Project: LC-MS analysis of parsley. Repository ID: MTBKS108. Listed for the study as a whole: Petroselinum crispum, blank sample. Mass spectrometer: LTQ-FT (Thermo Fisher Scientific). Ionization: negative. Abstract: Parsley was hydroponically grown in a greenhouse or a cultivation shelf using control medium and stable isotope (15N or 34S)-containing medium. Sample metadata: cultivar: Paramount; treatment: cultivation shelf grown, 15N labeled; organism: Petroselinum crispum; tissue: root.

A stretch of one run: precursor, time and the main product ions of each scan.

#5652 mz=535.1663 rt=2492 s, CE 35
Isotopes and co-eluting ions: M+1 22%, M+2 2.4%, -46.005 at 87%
(374.3016,999)
(448.1049,702)
(390.1595,530)
(520.6035,490)
(447.4100,448)
(474.5388,390)
(342.3549,279)
(450.0813,274)
(518.3778,263)
(492.3364,262)
(416.3036,229)
(432.2550,208)
(287.0086,122)
(356.1920,102)

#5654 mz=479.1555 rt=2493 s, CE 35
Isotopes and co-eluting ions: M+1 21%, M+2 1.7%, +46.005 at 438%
(317.2118,999)
(359.1547,313)
(316.2490,245)
(179.0640,100)
(327.1740,96)
(285.1335,70)
(341.2402,69)
(299.0939,50)
(315.1125,33)

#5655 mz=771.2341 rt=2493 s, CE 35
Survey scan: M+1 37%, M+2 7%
(281.0548,999)
(489.2893,158)
(727.3719,49)
(753.1137,33)
(748.4607,31)
(726.4311,25)

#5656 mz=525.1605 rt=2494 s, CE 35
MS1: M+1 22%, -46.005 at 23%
(349.2563,999)
(350.3055,648)
(508.4572,159)
(490.2252,132)
(507.4138,68)
(482.4506,66)
(464.3802,53)
(293.1899,32)
(176.8300,28)
(447.7168,28)
(481.4489,27)
(336.0045,23)
(466.2622,23)
(331.1054,23)

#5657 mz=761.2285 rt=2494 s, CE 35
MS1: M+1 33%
(585.4283,999)
(281.0701,683)
(725.2154,604)
(742.5381,536)
(731.0670,502)
(699.2861,434)
(553.3210,430)
(717.3049,391)
(743.1811,348)
(599.2580,273)
(369.3088,265)
(613.2780,250)
(565.1675,226)
(423.0906,217)

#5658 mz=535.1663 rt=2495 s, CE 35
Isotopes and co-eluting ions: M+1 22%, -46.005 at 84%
(374.1251,999)
(390.1906,566)
(373.3424,512)
(476.4132,426)
(313.1616,402)
(517.6951,328)
(396.1049,286)
(377.7415,282)
(444.3109,249)
(342.2129,207)
(389.1305,206)
(379.0837,205)
(360.3276,203)
(286.0733,193)

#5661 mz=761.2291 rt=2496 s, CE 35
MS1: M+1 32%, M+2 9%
(725.0732,999)
(743.5070,897)
(585.3839,801)
(301.2601,784)
(716.5901,680)
(553.2799,662)
(673.3150,627)
(599.1279,570)
(717.4537,521)
(421.2465,482)
(357.2939,423)
(742.4653,371)
(691.9217,356)
(674.1162,337)

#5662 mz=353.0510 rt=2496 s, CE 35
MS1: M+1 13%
(184.9114,999)

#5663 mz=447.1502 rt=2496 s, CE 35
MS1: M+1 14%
(401.0602,999)
(403.2306,405)
(359.3166,217)
(429.2299,189)
(267.1625,114)
(341.1874,85)
(339.0651,83)
(330.1864,66)
(428.4001,60)
(384.2623,56)
(399.2950,55)
(303.2762,53)
(325.1798,52)
(283.2249,50)

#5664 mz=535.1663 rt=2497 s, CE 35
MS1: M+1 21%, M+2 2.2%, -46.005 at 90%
(374.3232,999)
(492.2897,457)
(390.0991,455)
(403.4001,216)
(518.7584,206)
(517.7020,199)
(464.1870,170)
(194.2109,153)
(389.2412,148)
(373.1733,133)
(321.8882,122)
(491.5702,109)
(414.2216,104)
(476.2744,102)

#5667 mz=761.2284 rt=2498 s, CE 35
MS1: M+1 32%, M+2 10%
(717.4812,999)
(675.1853,501)
(541.2770,489)
(613.6120,486)
(743.4044,421)
(301.2645,388)
(575.2687,381)
(703.3100,366)
(601.2144,357)
(640.5338,348)
(599.3409,347)
(649.4044,322)
(738.9352,311)
(715.1562,311)

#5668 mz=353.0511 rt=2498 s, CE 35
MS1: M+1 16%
(184.9914,999)
(140.8555,93)
(202.9602,32)

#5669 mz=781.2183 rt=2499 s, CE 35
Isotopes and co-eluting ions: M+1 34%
(737.2921,999)

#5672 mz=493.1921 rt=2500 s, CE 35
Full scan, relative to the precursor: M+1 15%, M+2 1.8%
(198.9988,999)
(155.0886,186)
(293.0228,82)

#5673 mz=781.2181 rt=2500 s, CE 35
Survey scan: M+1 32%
(737.2833,999)

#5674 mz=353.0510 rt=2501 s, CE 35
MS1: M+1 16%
(185.0204,999)
(140.9988,70)

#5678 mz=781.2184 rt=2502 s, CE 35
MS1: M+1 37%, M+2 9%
(737.2968,999)

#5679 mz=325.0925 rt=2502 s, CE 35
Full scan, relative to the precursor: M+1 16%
(162.9652,999)
(118.9762,507)
(160.9850,406)
(100.8592,113)
(113.0333,77)
(158.9604,54)
(143.0139,23)

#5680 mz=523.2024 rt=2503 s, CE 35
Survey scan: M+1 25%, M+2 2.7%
(361.1267,999)
(199.1198,446)
(301.1481,204)
(271.0083,77)
(155.1171,48)
(505.3899,41)
(241.1570,37)
(347.2552,36)
(479.2797,34)
(369.2430,23)

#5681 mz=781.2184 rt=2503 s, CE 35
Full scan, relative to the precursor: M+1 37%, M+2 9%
(737.3119,999)
(738.3143,590)

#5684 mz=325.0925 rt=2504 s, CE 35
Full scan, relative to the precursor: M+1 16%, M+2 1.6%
(163.0273,999)
(118.9551,603)
(160.9471,495)
(100.9628,133)
(112.9309,106)
(158.9986,90)
(117.0384,21)

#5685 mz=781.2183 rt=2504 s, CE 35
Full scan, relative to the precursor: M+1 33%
(737.2649,999)
(738.3419,91)

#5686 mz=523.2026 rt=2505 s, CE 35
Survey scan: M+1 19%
(361.2188,999)
(199.1230,413)
(301.1541,186)
(270.9857,59)
(241.1551,39)
(155.1600,32)
(357.2222,30)
(505.4036,27)

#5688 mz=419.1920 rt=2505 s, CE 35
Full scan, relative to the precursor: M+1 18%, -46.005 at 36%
(345.4023,999)
(383.4154,280)
(375.1460,61)
(401.3660,53)
(239.2572,49)
(344.7034,36)
(341.3611,33)
(387.2647,28)

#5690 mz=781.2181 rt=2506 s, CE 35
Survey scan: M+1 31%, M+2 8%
(738.3760,999)
(737.3404,469)

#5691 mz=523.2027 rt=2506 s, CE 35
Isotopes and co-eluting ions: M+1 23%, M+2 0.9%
(361.1236,999)
(199.1223,389)
(301.2064,210)
(155.1470,68)
(270.8864,67)
(241.1513,33)
(505.2692,32)
(357.3289,30)
(343.1353,23)
(369.2297,23)

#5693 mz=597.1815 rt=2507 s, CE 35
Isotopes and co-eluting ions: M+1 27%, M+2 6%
(357.2774,999)
(477.1428,774)
(387.1959,725)
(417.2722,270)
(459.2212,236)
(579.3215,187)
(489.3383,180)
(507.2357,91)
(561.3300,34)
(429.3484,32)
(447.2332,23)
(441.1808,22)

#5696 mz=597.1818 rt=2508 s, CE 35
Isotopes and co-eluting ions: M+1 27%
(357.1881,999)
(477.2430,849)
(387.2028,769)
(417.3018,324)
(459.2207,235)
(579.2233,195)
(489.2454,134)
(507.3085,111)
(561.3627,27)
(429.3190,26)
(471.3173,20)

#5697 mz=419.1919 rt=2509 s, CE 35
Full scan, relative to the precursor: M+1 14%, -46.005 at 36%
(345.2460,999)
(383.3541,286)
(365.4001,172)
(373.1192,69)
(401.4035,69)
(201.2501,42)
(257.1248,41)
(239.0428,35)
(399.1146,23)
(339.1877,21)
(400.3289,20)

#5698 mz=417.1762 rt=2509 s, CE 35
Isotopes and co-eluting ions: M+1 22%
(387.2058,999)
(345.2839,913)
(399.1217,850)
(357.3564,746)
(371.1927,651)
(373.1662,599)
(343.2626,497)
(255.2361,450)
(171.2170,410)
(329.2063,392)
(205.0810,326)
(381.3284,293)
(269.0388,285)
(397.0880,276)

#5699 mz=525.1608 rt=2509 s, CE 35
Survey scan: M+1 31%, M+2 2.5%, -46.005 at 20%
(349.3436,999)
(363.1862,213)
(507.3793,150)
(362.2097,122)
(463.4691,86)
(361.1037,77)
(200.1679,49)
(302.2725,49)
(199.0105,40)
(481.2475,37)
(358.2818,35)
(506.3049,30)
(301.1290,24)
(187.0381,24)

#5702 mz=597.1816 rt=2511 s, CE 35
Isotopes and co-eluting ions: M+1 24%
(357.2043,999)
(477.1484,903)
(387.2484,796)
(417.2820,272)
(459.2215,249)
(579.2123,193)
(489.3030,180)
(507.2176,105)
(561.2851,38)
(429.1781,26)
(369.2676,24)
(399.1981,22)
(471.2420,20)

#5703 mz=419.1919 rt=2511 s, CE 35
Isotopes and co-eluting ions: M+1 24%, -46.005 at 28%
(345.2963,999)
(383.3556,253)
(365.4039,128)
(239.1334,73)
(401.1785,44)
(347.3495,33)

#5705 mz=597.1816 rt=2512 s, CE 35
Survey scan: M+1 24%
(477.1893,999)
(357.2037,741)
(387.2214,659)
(478.3136,250)
(417.2556,238)
(358.2214,229)
(579.2255,209)
(388.2278,195)
(459.1981,183)
(489.2382,148)
(507.2593,109)
(418.3179,89)
(580.2624,89)
(460.2797,61)

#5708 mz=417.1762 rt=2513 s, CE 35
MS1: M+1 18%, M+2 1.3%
(345.0754,999)
(399.2634,521)
(357.3699,500)
(343.1799,407)
(387.2428,402)
(268.9864,391)
(241.0352,322)
(373.1678,289)
(152.0596,224)
(273.3121,190)
(371.0150,182)
(179.0893,164)
(161.0112,162)
(249.0799,144)

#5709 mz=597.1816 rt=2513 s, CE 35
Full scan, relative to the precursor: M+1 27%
(477.1736,999)
(357.2079,869)
(387.1996,759)
(478.2171,330)
(358.2989,244)
(417.2220,234)
(388.2436,198)
(459.2326,177)
(489.2436,154)
(579.2325,154)
(507.2172,138)
(580.3536,103)
(418.2539,90)
(490.2469,78)

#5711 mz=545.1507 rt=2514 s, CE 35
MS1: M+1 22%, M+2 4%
(417.1723,999)
(399.1870,732)
(501.3243,383)
(373.2012,332)
(241.1692,93)
(285.1609,59)
(527.3499,55)

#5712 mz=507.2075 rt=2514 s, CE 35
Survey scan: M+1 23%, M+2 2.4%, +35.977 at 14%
(461.2559,999)
(463.2298,386)
(283.1378,187)
(327.2362,153)
(459.2232,90)
(489.1604,69)
(421.2752,65)
(417.4402,36)
(447.1729,24)
(387.3427,22)

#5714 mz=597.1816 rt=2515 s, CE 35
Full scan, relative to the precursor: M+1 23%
(477.1774,999)
(357.2228,886)
(387.1776,677)
(478.3182,368)
(358.1873,339)
(388.2183,277)
(417.1794,249)
(579.3079,216)
(459.2091,214)
(489.2608,148)
(418.3271,128)
(460.2380,119)
(507.1574,113)
(580.2448,106)

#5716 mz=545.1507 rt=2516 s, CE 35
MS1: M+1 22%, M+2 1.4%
(417.2070,999)
(399.1548,728)
(501.3146,339)
(373.2747,306)
(527.3067,65)
(285.1442,64)
(241.0269,55)
(413.2927,24)

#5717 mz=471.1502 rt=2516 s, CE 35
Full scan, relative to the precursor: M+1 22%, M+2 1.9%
(383.2050,999)

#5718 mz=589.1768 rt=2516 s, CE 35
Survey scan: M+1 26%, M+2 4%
(545.2676,999)
(571.3141,140)
(417.2040,105)
(569.2613,100)
(509.2194,61)
(399.2044,61)
(544.6520,61)
(543.1458,55)
(413.3054,36)
(429.2885,36)
(373.1992,35)
(285.0565,31)
(189.0678,29)
(447.4022,27)

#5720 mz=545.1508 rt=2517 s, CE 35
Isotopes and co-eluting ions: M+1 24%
(417.2826,999)
(399.2419,693)
(501.3036,354)
(373.1914,305)
(285.0853,76)
(241.1258,72)
(527.2925,69)
(413.1788,21)

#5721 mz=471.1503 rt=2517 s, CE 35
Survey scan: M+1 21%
(383.2094,999)

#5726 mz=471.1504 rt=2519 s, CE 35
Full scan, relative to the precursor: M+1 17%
(383.1779,999)

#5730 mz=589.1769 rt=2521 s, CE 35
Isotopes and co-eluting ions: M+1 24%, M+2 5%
(545.3035,999)
(571.3226,300)
(569.1326,152)
(403.2487,114)
(399.1213,113)
(413.3992,95)
(417.3312,88)
(529.4410,70)
(459.2950,53)
(527.3666,53)
(503.3574,41)
(559.2481,41)
(189.0535,36)
(427.0715,36)

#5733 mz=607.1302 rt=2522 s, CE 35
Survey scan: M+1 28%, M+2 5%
(269.0555,999)
(439.2719,45)
(563.3481,20)

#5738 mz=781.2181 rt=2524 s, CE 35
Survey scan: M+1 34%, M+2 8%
(737.3119,999)

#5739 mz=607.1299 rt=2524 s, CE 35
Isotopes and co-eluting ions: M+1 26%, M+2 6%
(269.0782,999)
(439.2896,21)
(563.3890,21)

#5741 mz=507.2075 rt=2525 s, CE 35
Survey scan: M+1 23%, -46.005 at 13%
(461.2360,999)
(463.2137,240)
(327.1544,227)
(283.1055,132)
(459.2422,122)
(489.1632,75)
(421.1013,48)
(331.2328,30)
(447.2835,26)

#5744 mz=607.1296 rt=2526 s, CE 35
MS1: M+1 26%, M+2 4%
(269.0548,999)
(439.2718,21)

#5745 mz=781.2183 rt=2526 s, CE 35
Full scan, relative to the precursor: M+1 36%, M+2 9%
(737.2982,999)

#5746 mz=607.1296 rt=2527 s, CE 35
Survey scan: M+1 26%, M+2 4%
(269.0814,999)
(270.1535,158)

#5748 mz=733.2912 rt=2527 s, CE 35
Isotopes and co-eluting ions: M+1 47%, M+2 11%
(571.3555,999)
(395.3442,644)
(715.5074,523)
(553.3324,191)
(377.2368,135)
(509.3920,135)
(233.2478,103)
(491.3666,73)
(714.8309,53)
(697.3280,53)
(527.3112,34)
(673.1788,30)
(716.4905,28)
(572.2625,26)

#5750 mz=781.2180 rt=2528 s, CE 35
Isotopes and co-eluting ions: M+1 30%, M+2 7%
(737.3206,999)

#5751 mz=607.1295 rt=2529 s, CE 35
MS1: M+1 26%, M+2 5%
(269.0789,999)
(270.0429,174)

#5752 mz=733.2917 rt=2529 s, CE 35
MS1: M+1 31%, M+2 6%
(571.3304,999)
(395.3655,804)
(715.4553,535)
(233.2644,161)
(553.3616,155)
(509.3798,117)
(491.3572,86)
(377.2371,84)
(673.3968,54)
(697.3001,41)
(689.1489,32)
(572.0193,20)

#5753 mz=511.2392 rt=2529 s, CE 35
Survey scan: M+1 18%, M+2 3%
(465.3185,999)
(467.2629,36)

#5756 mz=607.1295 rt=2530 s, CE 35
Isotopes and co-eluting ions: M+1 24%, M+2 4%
(269.0657,999)
(270.0980,194)

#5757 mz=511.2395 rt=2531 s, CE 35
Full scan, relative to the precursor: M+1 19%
(465.2868,999)
(467.1838,54)

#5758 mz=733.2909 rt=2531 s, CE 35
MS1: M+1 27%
(571.3436,999)
(395.3507,736)
(715.3281,546)
(553.3663,145)
(377.3448,125)
(233.2643,120)
(509.3736,116)
(673.3847,53)
(491.3904,50)
(697.3196,39)
(689.1711,31)
(465.3742,24)
(409.3911,21)

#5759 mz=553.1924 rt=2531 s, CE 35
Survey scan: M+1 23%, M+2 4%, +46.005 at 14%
(357.1882,999)
(535.1315,60)
(505.3552,26)

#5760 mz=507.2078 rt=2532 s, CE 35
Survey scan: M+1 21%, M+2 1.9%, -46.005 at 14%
(461.2375,999)
(463.1729,201)
(283.1390,95)
(327.1240,45)
(489.3118,39)
(331.1569,22)

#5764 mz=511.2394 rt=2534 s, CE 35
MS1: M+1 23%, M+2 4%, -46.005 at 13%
(465.3959,999)
(467.3297,47)

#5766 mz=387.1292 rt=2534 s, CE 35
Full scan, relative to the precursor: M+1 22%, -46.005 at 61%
(341.2271,999)
(327.1826,97)
(369.1893,88)
(207.2158,71)
(178.9575,66)
(342.9368,47)
(205.1931,42)
(345.3136,40)
(301.2646,31)
(182.7951,30)
(193.0716,28)
(249.1961,27)
(240.8917,27)
(195.1253,24)

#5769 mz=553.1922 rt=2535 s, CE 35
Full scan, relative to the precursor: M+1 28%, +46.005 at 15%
(357.1658,999)
(535.2551,52)
(505.3330,22)

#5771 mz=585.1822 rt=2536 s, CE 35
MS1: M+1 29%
(457.2496,999)
(439.2270,113)
(567.3010,21)

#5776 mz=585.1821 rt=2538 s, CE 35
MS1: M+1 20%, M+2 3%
(457.2073,999)
(439.2392,136)

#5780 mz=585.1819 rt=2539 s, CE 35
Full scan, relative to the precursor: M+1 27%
(457.2480,999)
(439.2115,110)
(421.3674,23)

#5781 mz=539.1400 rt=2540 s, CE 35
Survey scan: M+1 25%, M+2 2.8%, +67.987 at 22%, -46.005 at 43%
(339.3002,999)
(522.3165,320)
(479.3448,281)
(497.3811,281)
(521.2798,279)
(498.3560,271)
(480.5148,248)
(512.4230,222)
(417.3629,193)
(494.3980,179)
(217.1981,170)
(510.1292,167)
(407.1904,162)
(503.3467,141)

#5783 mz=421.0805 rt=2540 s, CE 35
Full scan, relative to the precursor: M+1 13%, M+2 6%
(241.0005,999)
(256.9902,603)
(377.1295,424)
(341.2828,158)
(335.0999,127)
(238.9667,125)
(347.4218,115)
(178.9862,104)
(385.3960,76)
(135.1169,51)
(161.0334,33)
(167.0073,32)
(403.3011,29)
(211.0919,26)

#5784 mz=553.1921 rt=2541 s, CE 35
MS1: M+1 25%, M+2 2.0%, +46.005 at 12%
(358.2176,999)
(357.2260,862)
(536.3979,77)
(535.5229,27)
(506.3375,23)

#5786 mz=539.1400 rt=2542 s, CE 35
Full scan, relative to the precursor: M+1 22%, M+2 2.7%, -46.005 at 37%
(480.1552,999)
(339.2559,994)
(436.2952,939)
(522.2689,564)
(340.2505,515)
(321.0781,423)
(479.3088,420)
(497.3907,405)
(494.2881,394)
(498.3558,387)
(521.4811,375)
(391.6799,331)
(523.3165,327)
(352.9794,236)

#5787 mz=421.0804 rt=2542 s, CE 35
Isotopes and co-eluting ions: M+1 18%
(241.0070,999)
(257.0724,440)
(377.1404,333)
(341.2325,150)
(335.1920,118)
(347.3690,105)
(179.0984,81)
(239.1187,81)
(135.0251,41)
(166.9751,32)
(403.2497,28)
(259.0712,22)

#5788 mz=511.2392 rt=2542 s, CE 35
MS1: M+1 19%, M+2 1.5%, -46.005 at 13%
(466.2911,999)
(468.2145,445)
(494.3448,286)
(452.3449,272)
(422.1620,192)
(350.2663,136)
(309.2491,134)
(497.0466,109)
(174.9278,80)
(363.3793,68)
(406.8875,64)
(345.1643,64)
(421.2853,61)
(476.8292,55)

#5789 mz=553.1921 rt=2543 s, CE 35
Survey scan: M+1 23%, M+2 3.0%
(358.1885,999)
(357.1536,900)
(536.3242,61)
(535.4285,24)

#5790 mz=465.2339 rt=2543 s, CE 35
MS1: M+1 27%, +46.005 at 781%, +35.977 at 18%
(333.2330,999)
(161.0129,79)
(303.1200,63)
(309.1961,52)
(158.9666,21)

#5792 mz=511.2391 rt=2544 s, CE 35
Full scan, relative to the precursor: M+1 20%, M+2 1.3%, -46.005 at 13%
(466.3453,999)
(494.4238,372)
(336.3326,313)
(421.9518,285)
(468.4655,218)
(350.4231,180)
(309.8296,167)
(377.4387,140)
(328.0234,130)
(161.0747,119)
(476.1120,100)
(235.9733,64)
(174.9944,59)
(492.2648,52)

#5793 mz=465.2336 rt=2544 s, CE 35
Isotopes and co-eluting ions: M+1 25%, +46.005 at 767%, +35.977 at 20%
(333.2085,999)
(160.9859,66)
(309.1123,55)
(303.1293,52)
(293.1434,24)

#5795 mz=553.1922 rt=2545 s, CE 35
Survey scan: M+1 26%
(358.2840,999)
(357.2193,747)
(536.2193,97)
(506.3022,46)
(346.3110,32)
(518.2387,28)

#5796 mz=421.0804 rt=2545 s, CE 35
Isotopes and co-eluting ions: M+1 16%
(241.0060,999)
(377.1918,520)
(257.0517,462)
(335.1454,216)
(341.1653,172)
(239.1060,119)
(179.0511,86)
(347.3643,65)
(135.0387,45)
(403.3126,40)
(167.1155,34)
(259.1360,29)
(385.3089,27)

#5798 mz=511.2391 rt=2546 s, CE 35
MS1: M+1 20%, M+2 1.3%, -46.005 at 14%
(466.2737,999)
(350.2429,731)
(452.3419,387)
(349.2291,303)
(421.9598,284)
(468.1464,275)
(494.4114,218)
(273.2294,191)
(311.3184,149)
(235.2520,149)
(466.8851,131)
(245.1969,118)
(498.3294,105)
(316.3630,92)

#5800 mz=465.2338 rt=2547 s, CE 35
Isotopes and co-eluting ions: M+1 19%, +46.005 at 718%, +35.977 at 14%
(333.1926,999)
(161.0141,84)
(232.9571,24)
(303.2118,20)

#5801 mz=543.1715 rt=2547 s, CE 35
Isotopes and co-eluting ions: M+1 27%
(235.0522,999)
(397.2051,128)
(379.2083,119)
(191.0596,107)
(216.9965,43)
(176.1029,35)
(525.1611,26)

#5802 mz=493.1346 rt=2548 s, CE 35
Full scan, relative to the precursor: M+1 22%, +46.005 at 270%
(331.1502,999)
(332.1513,217)
(339.2372,50)

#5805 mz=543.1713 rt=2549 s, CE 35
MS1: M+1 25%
(235.0326,999)
(379.2900,114)
(397.2203,113)
(191.1075,112)
(176.1371,58)
(217.1529,54)

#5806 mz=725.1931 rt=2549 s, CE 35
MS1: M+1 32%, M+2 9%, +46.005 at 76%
(545.2653,999)
(269.1759,346)
(563.2411,237)
(431.1942,165)
(605.2822,35)
(311.1774,22)

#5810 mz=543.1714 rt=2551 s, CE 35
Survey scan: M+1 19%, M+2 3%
(235.1097,999)
(379.2487,144)
(397.0959,127)
(191.1357,99)
(217.1040,60)
(176.0049,51)
(201.0131,24)
(203.1047,22)

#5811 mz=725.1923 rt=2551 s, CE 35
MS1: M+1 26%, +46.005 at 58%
(545.2488,999)
(269.0964,231)
(563.2520,215)
(431.2509,101)
(605.3186,32)

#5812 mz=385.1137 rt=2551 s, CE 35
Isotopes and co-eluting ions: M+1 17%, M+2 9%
(267.0990,999)
(249.1672,86)

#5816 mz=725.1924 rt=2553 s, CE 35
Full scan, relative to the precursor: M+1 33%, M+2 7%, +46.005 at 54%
(545.2596,999)
(563.2445,169)
(269.1172,152)
(431.2937,80)
(605.3096,27)
